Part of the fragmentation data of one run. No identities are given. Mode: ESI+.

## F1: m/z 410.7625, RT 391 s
184.071  100; 343.193  46; 335.192  22; 361.213  20; 339.219  16; 341.187  16; 317.177  14; 337.197  13; 163.021  13; 341.153  11; 344.173  10; 344.205  9; 338.202  9; 361.170  9; 185.074  9; 124.998  8; 301.207  8; 357.231  8; 290.224  7; 181.028  7; 291.217  7; 290.196  7

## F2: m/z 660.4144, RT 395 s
184.073  100; 475.342  23; 599.331  11; 476.338  11; 146.984  10; 185.076  7; 477.315  6; 658.412  4; 600.329  4; 453.352  4; 601.314  4; 478.323  3

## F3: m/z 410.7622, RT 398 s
184.072  100; 343.191  68; 361.201  32; 344.196  23; 163.017  21; 317.175  16; 343.144  16; 125.000  15; 335.186  13; 362.208  13; 337.195  13; 181.028  12; 335.153  11; 339.212  9; 136.998  9; 229.061  9; 336.206  8; 357.234  7; 301.209  7; 341.179  7; 393.265  7; 97.067  7

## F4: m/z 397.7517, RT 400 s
335.186  100; 317.176  71; 184.074  22; 163.014  18; 331.215  15; 336.194  15; 318.178  12; 395.274  10; 358.203  9; 125.000  9; 353.198  7; 216.976  6; 337.181  6; 337.211  6; 185.077  6; 317.121  5; 313.204  4; 319.187  4; 317.248  3; 151.013  3; 333.046  3; 181.021  3

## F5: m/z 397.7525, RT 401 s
335.188  100; 317.179  61; 184.071  45; 163.016  20; 331.211  16; 336.186  16; 337.203  15; 318.183  15; 395.275  9; 124.997  7; 313.206  6; 185.064  6; 216.975  6; 358.200  5; 245.107  5; 313.176  4; 355.228  4; 318.124  4; 181.026  4; 337.161  3; 274.216  3; 335.092  3

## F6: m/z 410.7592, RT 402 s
343.195  100; 361.204  56; 184.074  48; 335.185  32; 317.184  17; 344.201  16; 216.973  15; 337.200  14; 163.019  12; 343.134  11; 331.215  9; 339.221  9; 125.001  9; 362.205  9; 181.025  8; 341.190  8; 185.084  7; 339.198  7; 384.224  7; 344.164  6; 359.188  6; 185.060  5

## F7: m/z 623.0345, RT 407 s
184.074  100; 540.004  54; 623.031  44; 477.991  25; 558.020  20; 393.972  14; 455.988  13; 475.993  12; 413.974  9; 415.972  8; 289.940  8; 331.943  8; 185.079  7; 291.940  6; 351.962  6; 541.013  4; 373.961  4; 457.981  4; 559.025  4; 352.945  3; 309.952  3; 395.970  3

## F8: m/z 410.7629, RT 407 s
343.193  100; 184.072  97; 361.210  43; 163.016  33; 337.209  30; 344.197  28; 341.172  20; 335.191  20; 317.170  17; 124.997  13; 339.216  12; 216.979  12; 361.138  10; 362.220  10; 335.161  8; 343.052  8; 393.251  7; 181.026  6; 319.183  6; 167.047  6; 311.202  6; 98.976  5

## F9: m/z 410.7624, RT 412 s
184.071  100; 343.193  97; 361.200  55; 344.199  27; 341.176  22; 362.208  21; 163.017  19; 335.192  18; 339.219  15; 331.217  14; 317.179  13; 104.105  13; 337.210  11; 125.001  11; 355.218  10; 337.187  10; 331.179  9; 216.983  8; 384.213  8; 239.233  8; 185.076  7; 345.194  7

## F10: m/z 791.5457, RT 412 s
184.073  100; 146.981  10; 778.536  8; 745.476  7; 719.467  5; 185.076  5; 621.486  5; 779.536  5; 782.570  4; 746.487  4; 783.580  4; 622.482  3; 733.467  3; 780.547  3; 573.486  3; 595.470  2; 596.463  2; 478.325  2

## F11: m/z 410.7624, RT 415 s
343.195  100; 184.073  68; 361.205  53; 344.197  18; 163.019  14; 362.198  14; 341.182  12; 335.187  12; 124.994  12; 344.142  10; 181.032  9; 331.224  9; 357.230  8; 313.195  7; 384.219  7; 386.214  7; 365.190  6; 343.090  6; 361.127  5; 337.202  5; 137.131  5; 307.189  5

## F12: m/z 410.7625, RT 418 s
343.193  100; 184.073  50; 361.202  38; 163.014  18; 344.200  17; 124.995  13; 317.184  13; 335.189  12; 185.076  9; 181.029  8; 384.224  7; 189.044  6; 343.049  6; 362.219  6; 338.212  5; 331.206  5; 336.169  5; 337.190  5; 301.205  5; 333.156  5; 336.196  4; 347.207  4

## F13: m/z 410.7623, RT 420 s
343.194  100; 184.073  45; 361.201  43; 344.197  22; 163.017  16; 184.043  12; 181.022  11; 124.999  11; 339.225  9; 337.211  8; 362.215  8; 121.067  6; 335.190  6; 331.215  6; 336.178  5; 229.067  5; 317.172  5; 337.160  4; 240.100  4; 283.133  4; 264.094  4; 332.215  4

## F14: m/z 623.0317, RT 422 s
623.033  100; 540.009  99; 477.992  40; 558.015  30; 475.996  27; 393.968  23; 455.991  22; 184.074  21; 541.005  16; 331.953  15; 415.975  13; 413.982  12; 457.984  12; 373.961  9; 351.967  8; 289.943  7; 351.948  7; 478.972  7; 479.005  6; 455.948  6; 269.940  6; 558.997  5

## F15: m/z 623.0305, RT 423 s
540.005  100; 623.031  86; 477.986  31; 558.017  25; 475.997  25; 393.969  23; 455.990  19; 413.977  17; 184.075  16; 541.011  16; 415.970  14; 331.957  9; 289.941  8; 457.982  7; 395.964  6; 539.892  6; 478.986  6; 291.941  6; 168.003  6; 351.963  6; 559.019  5; 206.974  5

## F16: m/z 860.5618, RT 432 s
184.073  100; 677.499  62; 801.490  48; 675.516  37; 860.569  29; 799.515  26; 678.502  22; 802.496  20; 858.584  17; 659.486  15; 676.524  14; 800.514  12; 660.494  9; 146.984  8; 803.510  6; 783.483  6; 677.395  6; 679.497  6; 621.485  5; 661.499  4; 801.357  3; 627.462  3

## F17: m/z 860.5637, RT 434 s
184.073  100; 675.517  99; 677.498  65; 799.507  63; 801.493  57; 676.517  48; 858.577  42; 800.514  35; 860.567  32; 802.494  25; 678.499  23; 659.484  12; 146.983  8; 679.488  8; 681.467  7; 803.484  6; 805.466  5; 783.477  4; 674.476  4; 621.489  4; 676.411  4; 337.238  4

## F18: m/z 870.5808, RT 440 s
184.073  100; 687.505  28; 811.502  28; 804.545  25; 621.482  20; 870.578  20; 688.515  12; 146.979  11; 805.555  11; 745.470  10; 812.504  10; 685.498  9; 746.482  6; 622.490  6; 689.513  5; 185.077  5; 809.494  5; 868.562  4; 815.495  4; 686.506  4; 184.028  4; 691.509  3

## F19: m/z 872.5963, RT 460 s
689.535  100; 813.525  76; 872.596  48; 690.536  42; 184.073  39; 814.532  33; 815.520  14; 691.534  11; 146.980  7; 692.513  5; 621.479  4; 185.079  4; 659.486  4; 804.556  3; 816.536  3; 745.476  3; 689.327  3; 746.474  2; 529.251  2; 811.508  2; 805.526  2

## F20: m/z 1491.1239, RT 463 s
184.072  100; 758.569  60; 732.552  56; 1491.130  41; 759.575  35; 733.557  20; 734.577  8; 760.580  6; 780.558  6; 758.442  6; 781.556  5; 198.085  4; 185.075  4; 1489.141  4; 746.559  4; 773.580  3; 732.394  3; 782.563  3; 1488.117  3; 772.576  2; 760.526  2; 756.569  2

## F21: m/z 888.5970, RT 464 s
184.074  100; 705.525  42; 829.519  41; 830.519  28; 706.537  22; 146.982  14; 831.518  13; 687.530  11; 705.407  10; 706.459  9; 829.373  7; 780.554  6; 689.539  6; 706.386  5; 689.497  5; 703.514  5; 573.490  5; 656.487  5; 688.524  5; 655.520  4; 597.486  4; 709.446  4

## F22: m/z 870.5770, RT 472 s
184.073  100; 687.519  54; 811.507  44; 688.525  23; 812.511  22; 689.531  22; 870.582  20; 813.508  19; 690.536  13; 146.981  10; 689.457  10; 185.075  8; 745.476  6; 814.534  6; 815.512  5; 804.559  5; 805.565  5; 691.500  5; 685.494  4; 659.481  4; 814.468  4; 810.497  3

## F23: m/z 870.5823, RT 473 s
184.073  100; 687.511  49; 811.512  26; 689.530  22; 870.586  19; 812.519  18; 688.510  17; 146.982  12; 690.535  11; 813.520  10; 185.075  9; 815.518  6; 814.534  5; 747.488  5; 689.465  5; 804.548  5; 811.425  5; 809.494  4; 806.579  4; 685.492  4; 687.371  4; 621.481  4

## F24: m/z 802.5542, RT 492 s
184.073  100; 747.493  23; 146.982  18; 623.502  17; 780.554  11; 745.481  10; 185.076  8; 802.556  8; 621.486  7; 782.567  6; 601.516  5; 781.555  4; 798.559  4; 783.577  4; 721.475  3; 622.491  3; 746.482  3; 799.559  3; 597.483  3; 647.503  3; 748.498  3; 624.503  2

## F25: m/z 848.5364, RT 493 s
184.073  100; 780.554  84; 597.483  61; 721.475  51; 146.981  46; 781.554  36; 598.490  17; 722.476  17; 782.551  15; 575.497  15; 723.489  9; 598.421  8; 722.419  6; 782.497  5; 576.510  5; 185.082  5; 667.492  5; 164.996  4; 147.982  4; 806.558  3; 575.432  3; 599.468  3

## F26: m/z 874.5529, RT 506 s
806.571  100; 146.982  72; 747.489  58; 807.564  58; 623.502  55; 748.499  25; 184.077  24; 624.503  21; 601.508  15; 749.480  10; 808.579  10; 688.530  9; 808.547  9; 749.527  6; 602.513  6; 625.505  6; 812.528  5; 687.511  5; 806.374  5; 463.228  5; 247.047  5; 809.597  4

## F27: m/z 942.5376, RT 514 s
806.566  100; 807.576  50; 747.497  40; 146.980  39; 623.508  34; 624.508  16; 748.503  15; 601.522  10; 184.074  10; 808.576  9; 749.481  7; 623.389  6; 806.429  6; 808.534  6; 807.380  5; 324.998  5; 601.470  5; 463.209  4; 808.450  4; 875.575  4; 601.317  4; 809.589  4

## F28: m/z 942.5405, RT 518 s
806.571  100; 146.980  69; 807.577  50; 747.494  45; 623.497  42; 748.496  27; 184.074  22; 624.504  22; 806.456  22; 808.575  19; 601.524  9; 745.466  7; 625.527  7; 621.497  7; 622.507  6; 749.471  6; 809.585  6; 805.549  6; 621.451  5; 806.398  5; 806.264  5; 305.980  5

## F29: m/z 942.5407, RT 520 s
806.565  100; 807.577  48; 623.497  44; 146.983  44; 747.497  43; 624.516  21; 748.500  20; 184.076  15; 808.567  14; 601.526  14; 806.450  9; 598.479  6; 749.468  6; 625.513  5; 602.524  5; 185.075  5; 745.447  5; 146.942  5; 601.417  5; 883.564  5; 463.219  4; 602.487  4

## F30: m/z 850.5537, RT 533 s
782.559  100; 146.982  92; 599.497  52; 783.570  51; 723.484  50; 724.500  27; 577.526  21; 600.490  17; 578.522  16; 184.075  16; 780.548  14; 784.571  11; 721.478  11; 725.491  8; 597.484  7; 669.507  7; 784.512  6; 665.520  6; 781.557  5; 598.489  5; 782.444  5; 577.448  5

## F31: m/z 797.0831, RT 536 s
184.073  100; 794.566  24; 146.982  22; 782.563  19; 735.497  12; 611.498  11; 795.571  11; 783.565  9; 760.589  7; 185.076  6; 723.495  5; 736.496  5; 599.501  5; 612.502  5; 747.493  5; 773.510  4; 784.578  4; 761.583  4; 589.519  4; 649.515  3; 724.497  3; 737.468  3

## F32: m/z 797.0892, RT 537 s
184.073  100; 794.570  23; 146.982  21; 782.565  18; 795.571  12; 735.484  10; 611.500  9; 760.587  8; 783.570  8; 736.499  7; 723.495  6; 599.500  5; 761.591  5; 185.076  5; 649.515  5; 612.501  4; 623.496  4; 724.496  4; 773.521  4; 737.496  3; 589.520  3; 784.575  3

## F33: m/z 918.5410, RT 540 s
782.566  100; 146.981  79; 723.492  48; 599.503  47; 783.562  43; 577.519  26; 724.497  25; 600.504  16; 784.562  13; 600.464  10; 578.525  9; 184.063  8; 782.385  8; 780.523  7; 780.570  7; 783.434  7; 781.553  6; 725.494  6; 164.992  5; 721.495  5; 597.487  5; 724.404  5

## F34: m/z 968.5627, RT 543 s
832.583  100; 649.518  56; 833.574  46; 773.507  40; 146.983  40; 650.529  22; 774.521  21; 782.578  17; 651.516  12; 832.451  12; 627.518  10; 834.587  10; 782.506  8; 341.290  7; 723.486  7; 184.068  7; 489.243  7; 832.301  7; 627.460  7; 901.573  7; 628.546  7; 469.274  6

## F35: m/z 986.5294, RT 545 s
782.567  100; 783.575  49; 723.495  34; 146.983  24; 724.501  15; 599.499  15; 784.581  11; 783.474  10; 780.566  9; 784.542  9; 832.581  8; 782.389  8; 600.479  5; 725.511  5; 773.492  5; 597.500  5; 184.079  4; 164.990  4; 721.473  4; 783.349  4; 833.577  4; 781.495  4

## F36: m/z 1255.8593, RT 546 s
782.577  100; 783.578  57; 832.579  42; 833.589  41; 850.554  17; 784.569  15; 780.554  12; 806.570  10; 851.563  9; 723.509  9; 807.568  7; 840.533  7; 900.571  7; 794.568  6; 760.519  6; 808.561  6; 833.504  6; 901.532  5; 807.510  5; 918.531  5; 774.519  5; 773.528  5

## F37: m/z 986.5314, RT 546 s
782.564  100; 783.569  49; 723.492  34; 146.979  32; 724.503  19; 784.560  12; 599.486  12; 577.500  10; 780.543  7; 782.405  6; 184.076  6; 723.384  6; 597.463  6; 600.505  6; 832.583  6; 784.472  5; 780.592  5; 783.427  4; 785.576  4; 851.520  4; 725.516  4; 164.992  4

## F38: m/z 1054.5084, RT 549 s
782.564  100; 783.568  51; 146.980  27; 782.503  25; 723.500  16; 850.551  14; 599.501  13; 723.454  12; 784.596  12; 184.075  9; 724.505  9; 784.516  8; 780.554  7; 851.542  7; 526.317  6; 832.575  6; 600.507  6; 782.406  6; 773.499  5; 806.565  5; 597.443  4; 504.345  4

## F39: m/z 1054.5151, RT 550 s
782.561  100; 783.573  64; 723.488  26; 782.443  14; 146.978  14; 599.505  13; 784.572  12; 832.592  10; 184.064  10; 781.559  9; 780.543  8; 850.558  7; 577.507  7; 832.541  7; 724.515  6; 851.560  6; 783.430  5; 773.540  5; 721.488  5; 842.528  5; 773.470  4; 780.460  4

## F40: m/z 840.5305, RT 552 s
184.074  100; 146.982  37; 782.563  22; 723.497  18; 599.497  15; 185.079  12; 783.561  9; 600.504  7; 723.444  7; 724.492  6; 577.517  6; 124.999  5; 657.504  5; 649.516  5; 184.020  5; 185.053  5; 837.609  4; 773.465  3; 650.494  3; 599.416  3; 832.565  3; 628.547  3

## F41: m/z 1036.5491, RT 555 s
832.585  100; 782.569  67; 833.563  40; 146.982  30; 783.563  27; 773.516  25; 649.513  25; 723.484  22; 773.457  18; 834.594  17; 833.505  16; 784.590  16; 184.074  14; 724.482  13; 650.533  13; 774.510  10; 780.573  10; 806.563  9; 784.543  8; 577.490  8; 830.587  8; 775.503  7

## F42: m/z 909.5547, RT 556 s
782.573  100; 783.564  25; 832.573  21; 723.490  19; 784.577  12; 780.548  10; 832.526  8; 807.574  7; 724.492  7; 146.974  6; 599.511  6; 850.530  5; 833.580  5; 773.442  5; 724.432  5; 721.492  5; 184.070  4; 834.588  4; 784.670  4; 600.525  4; 840.480  4; 781.544  4

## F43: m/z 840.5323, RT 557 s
146.983  100; 782.560  80; 184.073  78; 723.497  47; 599.499  43; 600.492  30; 783.550  29; 724.503  22; 577.509  18; 164.996  13; 649.507  13; 577.466  13; 185.072  11; 577.248  11; 779.493  10; 832.566  10; 783.456  10; 226.942  10; 467.249  10; 832.600  9; 783.414  9; 208.009  9

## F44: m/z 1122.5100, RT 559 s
782.562  100; 783.563  52; 146.985  23; 723.498  21; 850.542  19; 784.566  14; 780.547  13; 833.597  12; 782.395  11; 832.600  9; 599.505  9; 725.497  9; 784.482  8; 832.536  8; 724.502  8; 600.503  7; 807.552  6; 773.516  6; 851.544  6; 747.455  6; 850.486  6; 785.544  5

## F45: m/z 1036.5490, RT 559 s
832.586  100; 782.568  52; 833.593  34; 773.505  32; 833.554  26; 184.075  25; 783.571  20; 649.503  19; 834.592  17; 723.493  14; 146.982  14; 783.501  11; 650.534  11; 774.515  11; 807.569  10; 900.559  9; 784.589  9; 747.500  8; 774.485  8; 599.484  8; 601.517  8; 806.577  7

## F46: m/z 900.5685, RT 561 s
832.576  100; 649.504  57; 773.503  52; 146.982  45; 833.593  42; 650.526  25; 774.509  22; 773.435  14; 627.536  12; 226.949  10; 723.490  10; 775.515  9; 341.303  8; 782.565  8; 651.535  8; 834.602  8; 649.406  7; 783.568  7; 628.531  7; 599.503  7; 771.495  7; 834.520  6

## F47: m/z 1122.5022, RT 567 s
782.569  100; 783.571  54; 723.501  17; 146.982  16; 850.550  15; 784.571  11; 723.451  11; 781.560  9; 599.515  7; 832.576  7; 851.549  7; 599.492  6; 560.514  6; 833.573  6; 724.489  5; 783.438  5; 164.993  5; 783.371  5; 577.523  4; 599.458  4; 808.572  4; 773.545  4

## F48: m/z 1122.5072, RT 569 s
782.561  100; 783.567  33; 723.495  25; 146.979  19; 850.551  16; 724.494  13; 784.553  11; 599.502  10; 782.420  8; 832.583  8; 833.592  7; 806.577  6; 851.576  6; 184.081  6; 783.348  4; 850.497  4; 780.545  4; 314.004  4; 851.526  4; 773.514  4; 783.662  4; 852.566  4

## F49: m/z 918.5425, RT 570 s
782.565  100; 146.980  56; 723.496  48; 783.569  46; 599.498  27; 577.516  16; 724.497  15; 784.570  13; 600.495  10; 578.520  9; 780.553  9; 725.489  6; 723.393  5; 599.400  5; 721.474  4; 781.551  3; 597.478  3; 850.547  3; 725.529  3; 601.506  3; 598.481  3; 722.499  2

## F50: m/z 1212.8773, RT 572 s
782.565  100; 832.587  88; 833.587  42; 783.572  39; 834.578  19; 784.569  19; 807.573  18; 806.561  14; 782.452  13; 723.494  12; 850.539  11; 808.577  10; 783.503  10; 780.531  8; 810.562  8; 835.604  7; 724.498  7; 806.465  7; 723.388  6; 833.465  6; 783.454  6; 832.430  6

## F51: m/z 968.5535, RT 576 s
832.589  100; 146.981  54; 649.520  45; 773.512  44; 782.575  35; 774.511  32; 833.601  32; 650.519  25; 834.582  21; 627.533  17; 783.574  14; 651.532  14; 599.479  11; 832.458  10; 577.506  10; 724.523  9; 489.251  8; 723.485  7; 784.588  6; 775.550  6; 164.997  6; 578.535  5

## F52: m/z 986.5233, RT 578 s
782.568  100; 783.564  47; 146.982  38; 723.492  38; 599.508  24; 724.498  16; 600.502  13; 577.521  11; 784.577  9; 146.959  6; 721.483  6; 725.504  5; 850.565  5; 782.375  5; 780.514  5; 784.509  4; 832.587  4; 600.445  4; 851.562  4; 833.569  4; 649.532  4; 781.539  4

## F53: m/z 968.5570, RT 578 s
832.590  100; 833.583  57; 146.981  39; 773.503  39; 649.508  38; 782.571  26; 650.517  22; 774.512  22; 834.601  17; 723.491  12; 783.588  9; 783.558  9; 184.047  8; 599.500  8; 774.423  7; 775.497  6; 830.555  6; 164.998  6; 627.531  6; 158.962  5; 784.565  5; 527.327  5

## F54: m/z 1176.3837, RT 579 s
782.564  100; 783.580  46; 832.586  26; 833.587  24; 184.072  17; 832.519  13; 850.562  13; 806.553  12; 780.553  11; 761.602  10; 760.604  10; 782.424  9; 784.586  9; 760.575  9; 808.556  9; 834.590  9; 810.602  8; 900.581  8; 723.518  8; 809.595  7; 807.548  7; 782.373  6

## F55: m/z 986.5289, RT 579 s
782.570  100; 783.566  41; 146.982  34; 723.494  26; 724.491  18; 599.497  17; 784.573  11; 577.519  11; 600.513  10; 780.552  8; 850.555  6; 725.505  6; 782.426  6; 578.527  5; 164.993  5; 785.576  4; 784.485  4; 782.384  4; 599.444  3; 832.576  3; 778.539  3; 579.532  3

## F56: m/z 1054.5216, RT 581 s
782.567  100; 783.570  40; 723.496  25; 146.982  15; 724.502  12; 599.502  10; 784.574  10; 782.430  9; 850.560  8; 780.557  7; 832.591  6; 783.464  5; 808.598  4; 833.564  4; 773.499  4; 577.517  4; 851.578  3; 600.495  3; 725.483  3; 781.553  3; 226.947  3; 782.361  3

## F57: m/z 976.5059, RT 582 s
782.568  100; 723.496  45; 783.564  42; 832.588  24; 599.511  24; 784.577  22; 724.486  18; 146.980  17; 780.563  14; 782.483  12; 773.521  12; 784.524  11; 600.499  10; 649.504  9; 467.257  9; 833.601  9; 577.526  8; 781.559  8; 841.534  6; 721.467  6; 835.603  6; 806.589  6

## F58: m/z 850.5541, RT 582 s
782.565  100; 146.982  91; 599.497  48; 723.491  47; 783.575  45; 577.518  30; 724.501  23; 600.499  18; 780.553  11; 578.521  9; 784.577  9; 725.501  6; 723.381  6; 782.407  5; 599.386  5; 597.492  5; 164.993  4; 721.465  3; 601.495  3; 467.245  3; 781.555  3; 579.515  3

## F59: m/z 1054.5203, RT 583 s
782.563  100; 783.570  45; 146.980  23; 723.490  19; 724.511  15; 850.552  11; 599.498  10; 784.536  10; 832.589  6; 780.542  6; 780.575  6; 833.603  6; 785.581  6; 781.546  5; 852.569  5; 600.506  5; 918.527  4; 773.505  4; 578.534  4; 650.523  4; 723.398  4; 577.521  4

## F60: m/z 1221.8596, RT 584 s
782.565  100; 832.590  37; 783.585  28; 783.551  26; 833.572  22; 850.546  15; 850.500  12; 784.585  11; 782.447  11; 723.483  9; 900.593  8; 834.580  8; 781.544  8; 808.556  8; 832.357  7; 851.564  6; 780.520  6; 782.376  5; 807.599  5; 430.901  5; 785.574  5; 807.539  5

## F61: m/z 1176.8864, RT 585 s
782.573  100; 783.567  40; 184.073  27; 832.585  24; 833.589  17; 808.591  14; 832.524  13; 784.580  12; 807.571  12; 806.573  12; 760.562  10; 782.462  9; 850.566  9; 773.512  8; 900.567  7; 784.542  7; 834.597  6; 809.602  6; 599.497  6; 780.535  6; 810.573  6; 809.549  5

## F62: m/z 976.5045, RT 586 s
782.571  100; 723.495  40; 783.557  31; 226.952  29; 146.980  24; 599.513  15; 832.592  14; 784.575  14; 840.514  13; 724.502  12; 780.487  11; 600.520  10; 577.525  9; 773.513  7; 649.516  7; 823.565  7; 430.908  6; 599.444  6; 724.457  6; 578.522  5; 184.074  5; 226.929  5

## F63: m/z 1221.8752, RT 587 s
782.569  100; 832.582  44; 783.567  38; 833.585  22; 723.490  19; 780.534  13; 850.550  11; 784.584  9; 784.510  9; 850.492  9; 781.547  8; 806.583  8; 807.568  8; 834.602  7; 851.576  7; 832.446  7; 900.527  6; 806.552  6; 514.802  6; 821.547  6; 969.584  5; 599.502  5

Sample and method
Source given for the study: animalia
Mass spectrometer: maXis
Preparation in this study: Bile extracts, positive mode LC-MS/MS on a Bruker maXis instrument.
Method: positive mode LC-MS/MS, maXis
Material: bile
Dataset: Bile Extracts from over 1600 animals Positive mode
